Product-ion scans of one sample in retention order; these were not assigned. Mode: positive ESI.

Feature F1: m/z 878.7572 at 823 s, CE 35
95.085	4
113.017	5
117.834	4
133.085	36
145.951	5
151.878	6
165.091	100
166.094	57
167.097	10
170.986	5
177.112	14
182.996	6
207.126	7
227.200	6
276.220	7
429.373	17
430.376	39
431.379	42
432.382	14
448.386	11
449.389	12
543.684	7
577.518	19
578.521	14
579.529	28
605.547	37
655.807	9
861.616	10

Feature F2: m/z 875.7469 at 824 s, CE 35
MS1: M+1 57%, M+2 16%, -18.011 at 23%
165.091	100
205.122	4
429.372	50
447.383	14

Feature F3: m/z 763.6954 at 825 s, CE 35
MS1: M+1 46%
267.905	2
479.388	20
493.401	4
745.685	55
763.695	100

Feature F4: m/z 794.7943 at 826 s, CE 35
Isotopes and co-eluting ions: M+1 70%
339.289	5
399.081	5
521.493	6
537.524	12
549.523	100
551.536	5
569.878	4

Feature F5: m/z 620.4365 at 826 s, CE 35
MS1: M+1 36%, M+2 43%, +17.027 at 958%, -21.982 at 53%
88.063	20
89.059	64
121.064	29
133.085	48
173.966	18
191.019	17
227.201	26
233.189	27
277.216	48
314.743	19
555.635	22
603.411	61
620.440	100

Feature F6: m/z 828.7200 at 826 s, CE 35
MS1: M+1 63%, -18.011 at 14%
386.378	100
443.352	23
828.720	82

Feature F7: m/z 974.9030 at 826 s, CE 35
100.938	20
132.110	21
142.972	23
234.108	27
236.745	33
389.956	33
459.990	31
545.576	75
546.579	100
758.310	33
872.468	38

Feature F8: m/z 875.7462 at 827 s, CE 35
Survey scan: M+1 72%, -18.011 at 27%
165.091	100
205.122	4
429.372	41
447.383	18

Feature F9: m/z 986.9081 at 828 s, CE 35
100.325	6
102.585	5
120.514	6
129.644	7
131.293	7
137.781	7
142.387	8
142.785	9
144.560	7
173.457	100
173.467	42
184.381	8
197.633	8
226.016	8
257.469	9
386.495	9
607.317	11

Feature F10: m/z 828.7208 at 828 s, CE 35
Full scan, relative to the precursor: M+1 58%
195.899	5
206.223	4
206.995	5
284.996	5
349.772	5
386.378	46
387.381	100
388.385	41
443.350	12
444.355	22
445.359	13
482.726	6
554.108	6
696.302	6

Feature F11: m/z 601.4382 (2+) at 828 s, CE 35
133.085	50
135.505	9
139.504	11
142.728	10
147.345	10
147.357	34
147.365	20
147.376	13
147.385	9
153.061	11
157.882	10
171.864	9
173.461	100
177.112	18
219.480	13
231.199	11
252.923	14
258.535	14
265.293	14
273.853	13
412.967	13
416.257	16
417.259	17
576.032	13
608.470	14
1023.556	13
1086.000	15
1156.764	14

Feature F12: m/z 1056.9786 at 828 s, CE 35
107.117	56
122.914	52
123.839	50
125.107	49
182.851	65
256.199	69
277.868	67
308.724	76
375.142	75
640.003	83
653.754	80
873.461	100
899.110	85

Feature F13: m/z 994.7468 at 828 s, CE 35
99.118	44
117.054	49
118.985	53
162.939	65
312.685	83
322.745	100
323.303	85
509.466	85
524.149	95
530.576	80
555.714	80
994.757	93

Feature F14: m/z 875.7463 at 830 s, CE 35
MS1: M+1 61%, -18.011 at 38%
165.091	100
205.122	5
429.372	61
447.383	5

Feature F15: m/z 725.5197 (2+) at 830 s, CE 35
129.495	7
130.147	8
133.085	100
134.089	13
137.971	8
146.404	8
147.337	9
147.347	12
147.357	31
147.366	21
147.375	12
147.385	10
168.544	11
173.462	82
175.096	12
177.112	50
199.125	14
221.138	32
243.150	16
341.341	19
414.223	13
423.374	11
454.880	12
623.786	14
717.510	35
872.363	14
909.944	12

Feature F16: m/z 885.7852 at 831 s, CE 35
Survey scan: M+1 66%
95.085	2
109.101	1
133.086	2
261.930	2
579.537	4
601.515	4
607.555	3
620.802	2
629.550	4
640.679	2
659.004	2
757.952	2
885.785	100

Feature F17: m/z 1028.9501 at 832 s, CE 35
107.085	75
109.101	92
121.101	80
133.100	97
135.116	96
140.957	60
163.148	71
324.928	84
330.053	73
351.099	71
373.122	82
383.394	80
503.222	86
508.485	72
902.206	100
959.768	93

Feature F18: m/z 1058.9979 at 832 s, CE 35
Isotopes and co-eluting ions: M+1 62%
107.085	100
109.101	91
123.116	40
135.116	50
137.132	46
137.829	43
149.132	71
158.123	49
251.160	50
376.006	63
683.688	55
847.238	61
860.564	71
994.951	66

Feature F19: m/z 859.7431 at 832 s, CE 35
91.054	5
109.995	6
143.909	8
149.096	7
165.091	32
166.094	12
177.091	10
212.816	9
289.727	8
291.698	7
293.351	9
389.676	8
429.372	41
430.375	100
431.379	42
439.269	8
694.635	8

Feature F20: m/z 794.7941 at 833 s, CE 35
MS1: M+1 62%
130.109	4
157.880	5
182.836	5
246.924	6
263.239	6
356.912	6
447.313	7
523.509	7
535.507	11
537.523	15
549.523	100
561.279	7

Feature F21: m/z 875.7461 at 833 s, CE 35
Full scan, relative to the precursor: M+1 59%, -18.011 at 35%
165.091	100
166.094	19
429.373	37
430.376	43

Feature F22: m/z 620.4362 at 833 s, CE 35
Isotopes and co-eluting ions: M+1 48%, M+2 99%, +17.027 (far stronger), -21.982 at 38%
87.044	30
89.059	69
133.085	51
152.118	18
162.096	18
177.112	29
227.200	27
233.190	39
277.216	34
307.792	22
357.776	17
413.999	19
437.753	22
561.891	20
603.408	57
620.440	100

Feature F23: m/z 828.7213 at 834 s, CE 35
256.906	4
386.378	97
443.352	24
546.426	4
588.404	5
597.120	5
669.053	5
828.721	100

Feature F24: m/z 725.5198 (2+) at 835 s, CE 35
130.032	6
133.086	14
146.235	7
148.026	7
163.660	9
173.457	100
173.467	46
177.111	11
178.627	9
218.306	9
230.484	8
364.816	11
643.600	10
650.745	11
727.678	32
1082.119	10
1238.002	10
1275.080	11
1427.065	10

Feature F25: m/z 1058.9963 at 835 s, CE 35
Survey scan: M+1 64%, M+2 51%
106.141	32
107.085	66
109.101	100
119.085	51
121.101	71
123.116	41
127.915	39
127.954	50
135.116	69
142.017	45
149.132	81
152.936	40
154.128	44
166.131	47
172.854	43
339.218	60
443.254	55
649.577	70
663.288	63
890.832	66

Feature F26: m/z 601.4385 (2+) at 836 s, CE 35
114.396	10
133.085	71
134.089	10
137.205	13
138.239	10
147.333	14
147.342	17
147.352	26
147.362	36
147.371	20
147.381	16
147.391	10
154.750	12
173.459	100
177.111	34
191.636	11
199.216	11
211.481	13
240.551	12
313.823	13
416.255	23
529.358	13
581.899	16
585.448	18
603.407	18
603.556	18
878.409	15

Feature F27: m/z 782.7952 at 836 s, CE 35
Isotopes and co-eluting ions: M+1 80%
85.101	6
509.492	14
523.508	8
537.523	100
537.594	4
765.711	10

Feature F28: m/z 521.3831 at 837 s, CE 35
89.059	100
91.951	74
120.948	62
129.899	72
133.086	85
206.758	64
207.090	70
371.165	69
408.316	82

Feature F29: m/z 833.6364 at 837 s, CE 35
89.059	58
107.852	32
117.144	29
118.988	29
123.839	32
133.086	71
153.923	36
182.156	39
256.719	51
360.295	51
368.075	51
451.103	57
599.329	49
747.207	59
825.060	51
833.635	100

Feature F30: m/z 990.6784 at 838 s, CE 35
117.444	8
128.261	11
133.498	9
144.581	10
146.674	10
152.154	11
173.446	14
173.456	100
173.466	90
173.477	13
183.319	12
342.054	13
643.399	14

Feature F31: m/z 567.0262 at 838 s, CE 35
73.028	93
89.059	100
133.085	65
162.046	89
166.136	61
187.051	60
233.010	58
256.822	60
310.311	63

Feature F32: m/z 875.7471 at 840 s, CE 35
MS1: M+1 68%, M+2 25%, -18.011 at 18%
165.091	100
205.122	4
429.372	50

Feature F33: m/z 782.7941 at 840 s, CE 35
85.101	4
227.945	6
261.789	6
279.348	6
300.689	6
307.253	6
316.151	7
342.780	7
385.257	6
509.493	10
523.471	7
523.511	13
527.895	6
537.524	100
550.542	7
632.833	7

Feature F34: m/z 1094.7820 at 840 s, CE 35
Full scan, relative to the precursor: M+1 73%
106.059	3
107.115	2
114.010	2
119.011	2
123.854	3
148.824	3
156.195	3
167.052	15
205.016	4
387.331	4
535.223	4
849.372	4
1094.781	100

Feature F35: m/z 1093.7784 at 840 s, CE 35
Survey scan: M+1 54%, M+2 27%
127.150	2
140.094	2
149.841	2
163.099	2
164.869	3
167.052	10
211.016	3
257.075	3
306.318	2
373.206	3
1035.293	3
1093.778	100

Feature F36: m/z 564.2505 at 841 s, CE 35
77.922	27
89.059	99
91.057	29
133.086	100
147.135	28
149.044	52
177.112	28
223.063	51
321.339	26
359.029	99
429.089	38
445.119	27
499.319	32

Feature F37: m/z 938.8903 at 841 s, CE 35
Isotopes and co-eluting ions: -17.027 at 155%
98.082	19
110.097	23
118.069	23
221.881	30
604.880	39
610.532	39
938.887	100

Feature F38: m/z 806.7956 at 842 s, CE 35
88.119	33
89.059	78
95.085	80
96.906	42
120.061	56
127.089	53
133.086	72
265.252	100
307.117	73
440.962	83
499.405	79

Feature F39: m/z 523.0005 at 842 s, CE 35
89.059	100
96.042	55
105.981	52
119.026	54
120.087	55
121.158	54
305.824	58
305.846	62
316.140	62
367.983	62
383.155	59
415.158	62
435.371	60
470.470	68

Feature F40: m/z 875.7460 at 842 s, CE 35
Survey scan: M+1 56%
165.091	100
205.122	4
429.372	49
447.383	5
575.502	8
576.505	16
577.517	4
578.521	8
602.521	8
604.536	5

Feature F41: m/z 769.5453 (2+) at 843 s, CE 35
131.070	12
133.086	100
166.729	8
167.535	8
173.457	51
173.466	33
175.096	9
177.112	39
190.519	9
199.078	7
199.125	17
219.689	8
221.138	31
224.321	9
235.499	8
256.732	8
283.175	10
309.191	12
341.343	16
353.213	10
585.055	9
610.276	10
678.528	10
769.544	36
808.049	9
1026.075	10
1124.813	11
1257.902	13

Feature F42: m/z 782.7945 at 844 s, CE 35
85.101	14
93.122	5
94.960	5
244.792	9
284.690	9
509.455	13
523.469	16
523.508	100
537.524	70

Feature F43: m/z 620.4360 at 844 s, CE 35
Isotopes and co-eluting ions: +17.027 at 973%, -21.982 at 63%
80.033	30
89.059	93
133.085	78
147.080	32
155.855	28
195.804	34
233.189	60
243.991	30
277.216	83
285.715	31
319.249	31
372.142	34
482.297	36
589.167	31
603.410	63
620.439	100

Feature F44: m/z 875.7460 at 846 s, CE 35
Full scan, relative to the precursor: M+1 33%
137.096	4
165.091	100
205.123	6
250.950	4
354.101	5
428.365	9
429.372	60
447.384	6
575.503	8
576.506	23
577.521	6
578.522	9
602.523	9
663.260	5
875.742	6

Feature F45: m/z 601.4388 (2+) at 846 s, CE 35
125.183	14
130.639	14
133.085	63
147.265	15
147.338	17
147.350	30
147.360	61
147.369	19
147.379	19
153.350	16
163.475	14
173.455	22
173.464	100
177.031	14
177.112	23
187.910	14
210.130	17
258.720	18
267.663	18
388.230	20
388.694	19
416.258	35
417.260	28
766.592	20
848.710	21
949.866	21
997.369	19
1054.161	18

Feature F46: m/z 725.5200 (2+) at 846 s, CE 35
131.070	22
133.085	100
146.596	14
159.638	18
173.456	62
173.465	77
177.112	44
220.207	16
221.640	18
231.033	19
416.486	18
430.467	17
530.214	18
590.114	18
696.893	24
727.682	20
732.905	18
1136.406	25
1156.768	20
1180.721	18
1210.284	21

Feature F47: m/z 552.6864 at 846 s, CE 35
80.882	27
89.059	100
133.085	43
137.939	31
177.112	47
193.977	28
436.710	33
442.164	33
529.659	33
535.454	49

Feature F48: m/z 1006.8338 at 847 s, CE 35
106.935	47
107.085	59
109.101	65
121.101	81
135.116	60
149.132	77
163.148	64
222.222	79
227.106	91
319.879	100
336.306	85
367.772	70
370.169	76
879.814	78

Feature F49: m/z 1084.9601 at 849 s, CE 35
111.091	16
139.130	16
140.925	18
171.987	20
233.024	21
335.163	26
369.352	100
416.263	25
425.323	26
476.221	25
966.693	23

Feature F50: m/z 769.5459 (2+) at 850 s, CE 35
133.085	47
138.848	5
140.017	5
173.461	100
177.112	23
181.801	6
194.848	7
216.319	7
218.962	6
221.138	14
257.134	6
266.671	7
342.980	7
578.087	8
607.453	7
655.164	7
735.447	8
769.546	12
1009.325	8
1150.114	8

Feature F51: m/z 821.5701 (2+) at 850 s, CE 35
165.091	8
170.591	6
173.459	100
177.111	8
198.803	6
221.138	8
247.139	8
271.062	8
272.579	6
389.897	9
450.669	7
499.364	9
654.002	9
805.684	19
1101.942	9
1431.887	9

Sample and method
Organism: Homo sapiens
Acquired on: Obitrap ID-X Tribrid
This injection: time: 219 days post-mortem; clinical group: deceased body donor; material: tibial bone; decomposition stage: Skeletonised; method: reversed-phase C18, positive ESI, lipidomics
Data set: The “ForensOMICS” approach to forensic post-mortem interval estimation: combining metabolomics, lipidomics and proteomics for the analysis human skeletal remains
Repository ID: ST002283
